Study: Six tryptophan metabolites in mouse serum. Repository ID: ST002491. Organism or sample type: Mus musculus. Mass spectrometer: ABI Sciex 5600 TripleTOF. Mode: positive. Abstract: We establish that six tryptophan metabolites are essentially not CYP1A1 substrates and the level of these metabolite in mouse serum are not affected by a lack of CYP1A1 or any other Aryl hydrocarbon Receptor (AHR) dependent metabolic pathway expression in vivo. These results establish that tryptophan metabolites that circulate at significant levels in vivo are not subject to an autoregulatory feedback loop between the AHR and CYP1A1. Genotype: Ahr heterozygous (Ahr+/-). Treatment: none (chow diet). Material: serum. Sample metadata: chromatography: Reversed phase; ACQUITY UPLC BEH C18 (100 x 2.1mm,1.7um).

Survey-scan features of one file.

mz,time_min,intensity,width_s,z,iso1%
320.1236,4.79,1.0e2,21,-,-
392.2868,4.79,9.6e1,26,-,-
213.1100,4.84,5.8e2,16,-,-
137.0957,4.84,1.9e2,21,-,-
245.0774,4.84,7.2e1,28,-,-
98.9835,4.84,6.6e1,23,-,-
281.1010,4.84,5.6e1,10,-,-
195.1007,4.88,2.6e2,21,-,-
427.0921,4.88,2.2e2,10,-,-
177.0903,4.88,2.0e2,16,-,-
325.9654,4.88,9.5e1,13,-,-
171.1003,4.92,6.6e2,16,-,-
134.0594,4.92,6.4e2,16,1,10
153.0908,4.92,5.9e2,13,-,-
308.9622,4.92,5.3e2,18,1,19
232.9764,4.92,4.9e2,23,1,17
132.0439,4.92,4.4e2,21,-,-
292.9900,4.92,3.2e2,21,-,-
492.9726,4.92,3.0e2,16,-,-
214.0167,4.92,1.9e2,10,-,-
133.0508,4.92,1.9e2,16,-,-
543.2788,4.92,1.3e2,13,-,-
411.1584,4.92,1.1e2,23,-,-
355.1099,4.92,9.8e1,21,-,-
217.1064,4.97,7.6e2,8,-,-
144.1013,5.01,9.9e2,16,-,-
125.1067,5.01,7.4e2,13,-,-
239.0890,5.01,5.5e2,10,-,-
123.0435,5.05,4.7e2,8,-,-
279.0929,5.05,2.4e2,13,-,-
313.1428,5.05,1.9e2,44,-,-
389.8838,5.05,1.2e2,13,-,-
155.0696,5.05,1.2e2,26,-,-
186.9536,5.05,1.0e2,23,-,-
81.9368,5.05,8.6e1,101,-,-
377.9289,5.10,2.7e2,23,-,-
195.9128,5.10,1.1e2,18,-,-
177.9473,5.10,1.1e2,31,-,-
185.1146,5.10,1.0e2,54,-,-
275.1629,5.10,7.6e1,21,-,-
171.1122,5.14,8.1e2,10,-,-
207.0622,5.14,6.0e2,10,-,-
259.1138,5.14,2.4e2,13,-,-
336.1311,5.14,1.6e2,26,-,-
164.9196,5.14,1.5e2,21,-,-
309.2038,5.14,1.4e2,16,-,-
143.9577,5.14,1.3e2,31,-,-
114.9697,5.14,1.1e2,44,-,-
199.0949,5.14,1.0e2,18,-,-
169.0853,5.18,5.6e2,16,-,-
151.0745,5.18,3.3e2,16,-,-
123.0800,5.18,2.9e2,10,-,-
165.0899,5.18,2.4e2,10,-,-
186.9569,5.18,1.2e2,122,-,-
53.8440,5.18,6.2e1,75,-,-
148.0388,5.27,6.0e1,18,-,-
365.1358,5.27,5.6e1,13,-,-
114.0900,5.31,3.0e2,10,-,-
638.3476,5.31,2.8e2,13,1,42
366.1507,5.31,2.8e2,10,-,-
258.1679,5.31,1.6e2,21,-,-
127.0753,5.31,1.4e2,16,-,-
139.0752,5.31,1.3e2,13,-,-
309.1988,5.31,9.6e1,16,-,-
183.1007,5.35,5.8e2,10,-,-
137.0949,5.35,2.9e2,10,-,-
119.0853,5.35,2.2e2,10,-,-
201.1117,5.35,2.0e2,10,-,-
515.2865,5.35,2.0e2,13,-,-
656.3607,5.35,1.7e2,18,-,-
128.9503,5.35,1.5e2,114,-,-
765.4096,5.35,1.5e2,28,-,-
341.0966,5.35,1.4e2,26,-,-
257.1483,5.35,1.2e2,21,-,-
191.0708,5.35,1.1e2,26,-,-
210.9234,5.35,1.0e2,28,-,-
98.9838,5.35,9.7e1,21,-,-
131.9697,5.35,8.0e1,16,-,-
115.9635,5.35,7.2e1,47,-,-
193.1213,5.35,7.0e1,26,-,-
133.9274,5.35,6.8e1,28,-,-
68.0115,5.40,1.0e3,546,-,-
356.2286,5.40,2.0e2,13,-,-
195.9102,5.40,7.7e1,18,-,-
98.9604,5.40,6.6e1,26,-,-
407.1866,5.48,6.5e2,8,-,-
91.0539,5.48,4.7e2,10,-,-
146.0590,5.48,4.1e2,13,-,-
215.1258,5.48,3.2e2,18,-,-
346.1979,5.48,2.8e2,18,-,-
287.1464,5.48,2.1e2,18,-,-
249.1845,5.48,1.3e2,91,-,-
207.1011,5.48,7.0e1,23,-,-
67.0202,5.48,4.0e1,16,-,-
283.1157,5.53,7.3e2,16,-,-
563.2324,5.53,5.9e2,10,2,49
243.1225,5.53,4.3e2,10,-,-
172.0977,5.53,1.3e2,16,-,-
81.0699,5.57,5.4e2,10,-,-
310.1143,5.57,7.1e1,31,-,-
626.3506,5.61,1.7e2,13,-,-
436.3432,5.61,1.3e2,18,-,-
108.0802,5.61,9.9e1,28,-,-
156.9651,5.61,9.1e1,101,-,-
312.2400,5.66,3.3e2,10,-,-
140.0677,5.70,6.5e2,57,-,-
302.1955,5.70,3.0e2,16,-,-
303.1425,5.74,5.8e2,13,-,-
596.3425,5.74,5.5e2,21,-,-
126.9609,5.74,1.5e2,88,-,-
84.9594,5.74,9.6e1,60,-,-
333.1566,5.74,7.2e1,18,-,-
265.1065,5.79,2.5e2,26,-,-
377.1789,5.83,1.1e3,13,-,-
283.1158,5.83,8.2e2,10,-,-
267.1219,5.83,3.2e2,16,-,-
190.9331,5.83,2.1e2,36,-,-
225.1109,5.87,7.1e2,13,-,-
399.1564,5.92,5.2e2,10,-,-
860.4906,5.92,1.7e2,18,-,-
195.0992,5.96,6.1e2,10,-,-
116.0704,5.96,7.8e1,41,-,-
121.0643,6.00,1.0e3,8,-,-
331.1723,6.00,3.3e2,13,-,-
55.0096,6.00,2.0e2,49,-,-
209.0810,6.00,1.7e2,26,-,-
269.1357,6.00,1.3e2,16,-,-
98.9612,6.00,7.7e1,31,-,-
707.4096,6.04,6.5e2,10,-,-
181.0841,6.04,5.9e2,13,-,-
241.1052,6.04,5.3e2,13,-,-
239.0895,6.04,4.7e2,23,-,-
199.0953,6.04,1.9e2,18,-,-
79.0207,6.04,6.1e1,26,-,-
283.1158,6.09,8.6e2,10,-,-
373.1479,6.09,6.5e2,8,-,-
311.2058,6.09,4.9e2,10,-,-
259.1519,6.09,3.0e2,18,-,-
275.1603,6.09,2.8e2,10,-,-
413.2655,6.09,2.8e2,80,-,-
309.1320,6.09,1.6e2,10,-,-
261.1297,6.09,1.4e2,28,-,-
371.3171,6.09,8.9e1,21,-,-
197.1171,6.13,1.1e3,16,-,-
253.1044,6.13,8.3e2,10,-,-
215.1264,6.13,6.2e2,13,-,-
385.2444,6.13,5.8e2,10,-,-
179.1062,6.13,5.7e2,10,-,-
901.8942,6.13,3.8e2,16,-,-
434.1922,6.13,3.7e2,10,-,-
62.8661,6.13,2.4e2,16,-,-
393.2119,6.13,2.1e2,10,-,-
159.9630,6.13,1.4e2,73,-,-
249.1852,6.13,1.2e2,31,-,-
775.9649,6.13,1.0e2,13,-,-
347.1695,6.17,5.1e2,13,-,-
483.2877,6.17,1.8e2,18,-,-
971.5546,6.17,1.3e2,18,-,-
737.4191,6.17,1.1e2,39,-,-
421.2041,6.22,8.2e2,18,-,-
145.9299,6.22,7.2e1,21,-,-
239.1289,6.22,5.5e1,21,-,-
610.3570,6.26,6.0e2,10,-,-
818.4763,6.26,3.3e2,18,-,-
185.1157,6.26,2.6e2,31,-,-
842.3745,6.26,1.7e2,23,-,-
318.0422,6.26,7.9e1,18,-,-
205.0966,6.30,1.0e3,8,-,-
178.0858,6.30,1.0e3,13,-,-
313.0613,6.30,8.8e2,16,-,-
272.0342,6.30,7.2e2,18,-,-
219.1231,6.30,4.4e2,8,-,-
125.0597,6.30,4.1e2,16,-,-
130.0649,6.30,3.9e2,18,-,-
132.0803,6.30,3.8e2,8,-,-
143.0702,6.30,2.1e2,18,-,-
232.9858,6.30,2.1e2,23,-,-
234.0956,6.30,1.8e2,21,-,-
538.8236,6.30,1.3e2,18,-,-
207.1008,6.30,8.3e1,21,-,-
226.1057,6.35,3.3e2,8,-,-
855.8748,6.35,3.2e2,10,-,-
225.1109,6.35,2.5e2,18,-,-
571.7983,6.35,1.4e2,18,-,-
249.1103,6.35,1.2e2,41,-,-
691.3639,6.35,9.6e1,18,-,-
165.0888,6.35,9.4e1,44,-,-
77.3433,6.35,9.2e1,23,-,-
114.9714,6.35,5.9e1,26,-,-
841.8759,6.39,1.5e2,10,-,-
223.0947,6.39,1.3e2,44,-,-
539.7994,6.39,8.7e1,23,-,-
360.2137,6.43,8.0e2,8,-,-
391.2843,6.43,4.4e2,163,-,-
179.1058,6.43,4.1e2,10,-,-
151.1117,6.43,3.6e2,10,-,-
327.0781,6.43,2.9e2,13,-,-
929.5448,6.43,2.2e2,21,1,38
309.2032,6.43,1.5e2,39,-,-
848.4916,6.43,1.5e2,26,-,-
355.2314,6.48,5.7e2,8,-,-
317.1578,6.48,4.1e2,18,-,-
602.3400,6.48,4.1e2,13,-,-
372.2596,6.48,4.0e2,8,-,-
657.8758,6.48,3.7e2,10,-,-
335.1257,6.48,3.5e2,122,-,-
236.1654,6.48,2.9e2,16,-,-
616.3451,6.48,2.5e2,18,-,-
627.3280,6.48,2.4e2,18,-,-
608.3406,6.48,2.0e2,16,-,-
454.2875,6.48,1.9e2,16,-,-
313.1439,6.48,1.6e2,47,-,-
108.0805,6.48,1.1e2,57,-,-
811.7683,6.48,9.7e1,34,-,-
721.4244,6.52,4.9e2,23,1,68
139.0755,6.52,3.7e2,21,-,-
437.2349,6.52,2.5e2,26,-,-
532.3039,6.52,1.8e2,18,-,-
167.1066,6.52,1.5e2,21,-,-
279.1212,6.52,1.5e2,13,-,-
414.2704,6.52,1.4e2,36,-,-
384.3109,6.52,1.3e2,109,-,-
658.3763,6.52,1.0e2,13,-,-
128.9693,6.52,9.2e1,44,-,-
391.1941,6.56,5.1e2,16,-,-
650.8689,6.56,2.1e2,21,-,-
420.1800,6.61,7.3e2,8,-,-
241.1437,6.61,3.5e2,16,-,-
239.0898,6.61,3.4e2,16,-,-
663.8749,6.61,2.0e2,16,2,119
236.9393,6.61,1.7e2,96,-,-
405.7602,6.61,1.6e2,23,-,-
164.9202,6.61,8.2e1,23,-,-
832.4940,6.65,4.9e2,31,-,-
509.8225,6.65,3.3e2,16,-,-
265.1053,6.65,3.1e2,16,-,-
769.9384,6.65,2.2e2,44,-,-
565.3534,6.65,2.0e2,21,2,62
56.0114,6.65,1.9e2,122,-,-
205.0863,6.65,1.7e2,13,-,-
649.8921,6.65,1.5e2,13,-,-
173.0783,6.65,1.4e2,60,-,-
481.2625,6.65,1.1e2,31,-,-
959.5536,6.65,1.0e2,57,-,-
279.0901,6.65,9.1e1,44,-,-
114.9709,6.65,7.3e1,34,-,-
285.1311,6.69,3.4e2,16,-,-
727.4079,6.69,3.2e2,21,2,50
894.0277,6.69,3.2e2,13,-,-
738.4006,6.69,2.8e2,13,-,-
783.4535,6.69,2.7e2,13,2,88
117.9340,6.69,2.4e2,70,-,-
257.1391,6.69,2.2e2,21,-,-
313.1494,6.69,2.0e2,31,-,-
838.4816,6.69,1.9e2,26,-,-
119.0858,6.69,1.9e2,49,-,-
195.9119,6.69,1.8e2,60,-,-
83.9966,6.69,1.7e2,78,-,-
358.2016,6.69,1.6e2,18,-,-
705.4313,6.69,1.3e2,21,-,-
53.8441,6.69,9.5e1,36,-,-
153.0910,6.74,4.5e2,10,-,-
719.4109,6.74,3.4e2,16,2,71
587.3362,6.74,3.1e2,18,2,96
96.9604,6.74,2.6e2,83,-,-
217.1054,6.74,1.9e2,41,-,-
933.7060,6.74,1.4e2,18,-,-
760.9633,6.74,1.3e2,21,-,-
309.1305,6.74,1.3e2,28,-,-
392.2878,6.74,1.2e2,36,-,-
211.0937,6.74,9.9e1,39,-,-
933.4073,6.78,2.6e2,10,-,-
991.6238,6.78,2.4e2,10,-,-
991.7405,6.78,2.4e2,16,-,-
193.0837,6.78,2.0e2,34,-,-
125.0953,6.78,1.9e2,18,-,-
933.2299,6.78,1.6e2,13,-,-
991.9374,6.78,1.6e2,8,-,-
419.2262,6.78,1.3e2,16,-,-
299.1466,6.82,8.6e2,13,-,-
183.1014,6.82,7.0e2,10,-,-
416.2873,6.82,4.3e2,13,-,-
137.0962,6.82,3.7e2,13,-,-
399.2592,6.82,3.6e2,16,-,-
209.0789,6.82,2.9e2,21,-,-
444.3178,6.82,2.6e2,10,-,-
151.0754,6.82,2.4e2,10,-,-
991.8085,6.82,1.9e2,10,-,-
245.0787,6.82,1.7e2,62,-,-
123.0804,6.82,1.1e2,21,-,-
642.8740,6.87,3.9e2,23,2,57
319.1304,6.87,3.4e2,18,-,-
774.9474,6.87,2.0e2,18,1,69
831.9915,6.87,8.8e1,16,-,-
435.2219,6.91,3.5e2,10,-,-
325.2227,6.91,2.2e2,10,-,-
55.0083,6.91,1.7e2,21,-,-
461.2903,6.91,1.4e2,21,-,-
60.0442,6.91,1.1e2,83,-,-
832.9788,6.91,9.4e1,23,-,-
327.1421,6.91,8.7e1,18,-,-
207.1002,6.91,8.0e1,23,-,-
539.3089,6.95,4.3e2,16,-,-
753.9451,6.95,2.8e2,8,2,103
943.5592,6.95,2.8e2,18,-,-
830.4788,6.95,2.6e2,18,2,66
886.5206,6.95,1.5e2,16,-,-
239.1262,6.95,8.7e1,13,-,-
267.1204,6.99,1.0e3,10,-,-
285.1313,6.99,5.2e2,13,-,-
245.1386,6.99,4.9e2,13,-,-
698.4069,6.99,4.0e2,18,2,85
394.1973,6.99,3.8e2,8,-,-
619.0461,6.99,2.5e2,16,-,-
227.1271,6.99,2.4e2,10,-,-
817.4732,6.99,2.0e2,26,2,95
658.3797,6.99,1.8e2,18,-,-
950.0514,6.99,1.7e2,21,-,-
692.0815,6.99,1.5e2,16,-,-
582.0211,6.99,1.3e2,13,-,-
544.6651,6.99,1.2e2,16,-,-
261.1303,6.99,1.1e2,13,-,-
116.0700,6.99,9.7e1,21,-,-
776.4528,6.99,9.2e1,16,-,-
619.3740,6.99,5.9e1,13,-,-
538.8115,7.04,2.0e2,21,-,-
361.1827,7.04,1.9e2,44,-,-
155.1059,7.04,1.7e2,21,-,-
784.4504,7.04,1.0e2,21,-,-
576.3539,7.04,9.0e1,16,-,-
753.9371,7.08,3.1e2,13,2,92
177.0901,7.08,2.3e2,16,-,-
768.9395,7.08,1.9e2,18,-,-
713.4086,7.08,1.8e2,23,2,106
516.8259,7.08,1.4e2,21,-,-
249.1094,7.08,1.2e2,18,-,-
887.5161,7.08,1.2e2,18,-,-
929.5361,7.08,1.1e2,16,-,-
443.2855,7.12,3.5e2,10,-,-
594.3439,7.12,3.4e2,26,2,54
488.3437,7.12,2.1e2,10,-,-
809.4758,7.17,3.9e2,18,2,108
649.8760,7.17,3.3e2,21,2,125
760.9534,7.17,2.7e2,31,-,-
229.1417,7.17,2.0e2,23,-,-
865.0039,7.21,4.9e2,13,2,112
824.9796,7.21,4.1e2,23,-,-
705.4096,7.21,3.7e2,21,-,-
944.5396,7.21,2.4e2,10,-,-
706.4097,7.25,4.3e2,10,-,-
880.0216,7.25,4.1e2,28,1,72
762.4443,7.25,3.5e2,26,-,-
197.0784,7.25,3.0e2,16,-,-
941.5375,7.25,2.7e2,23,-,-
761.4533,7.30,7.0e2,13,-,-
140.0677,7.30,5.8e2,10,-,-
977.5807,7.30,3.5e2,16,-,-
53.0133,7.30,3.5e2,28,-,-
899.5266,7.30,1.9e2,21,-,-
705.4223,7.34,7.4e2,13,-,-
943.0459,7.34,6.5e2,16,-,-
285.0605,7.34,5.1e2,16,-,-
928.0427,7.34,5.1e2,21,-,-
235.0907,7.34,5.1e2,13,-,-
816.4770,7.34,4.9e2,21,2,78
683.4279,7.34,2.8e2,23,-,-
826.1429,7.34,2.7e2,21,-,-
873.5019,7.34,1.7e2,39,-,-
287.0575,7.38,9.4e2,18,-,-
983.5726,7.38,5.8e2,23,-,-
405.2123,7.38,5.2e2,16,-,-
983.0829,7.38,4.2e2,31,-,-
413.2653,7.38,4.1e2,26,-,-
928.5347,7.38,2.8e2,26,-,-
273.1673,7.43,1.0e3,18,-,-
109.1006,7.43,6.9e2,16,-,-
998.5854,7.43,2.7e2,21,-,-
531.2148,7.47,6.3e2,16,-,-
197.1154,7.47,4.9e2,16,-,-
278.1962,7.51,1.0e3,10,-,-
299.1483,7.51,5.9e2,23,-,-
984.0949,7.51,4.1e2,23,-,-
797.4895,7.51,3.5e2,10,-,-
820.8703,7.51,2.5e2,36,-,-
239.1270,7.51,1.6e2,31,-,-
872.5181,7.56,8.4e2,18,-,-
436.2583,7.56,7.6e2,10,-,-
885.5327,7.56,6.6e2,13,1,65
936.5639,7.56,5.8e2,23,1,47
879.5253,7.56,5.6e2,16,-,-
991.5841,7.56,5.0e2,34,-,-
124.9646,7.56,3.5e2,54,-,-
907.5441,7.56,1.9e2,41,-,-
255.1586,7.60,8.7e2,10,-,-
932.5708,7.60,2.7e2,18,-,-
991.9144,7.60,2.4e2,18,-,-
553.3197,7.64,7.7e2,16,-,-
155.1065,7.69,5.7e2,23,-,-
955.5699,7.69,2.0e2,18,-,-
973.5721,7.69,1.7e2,23,-,-
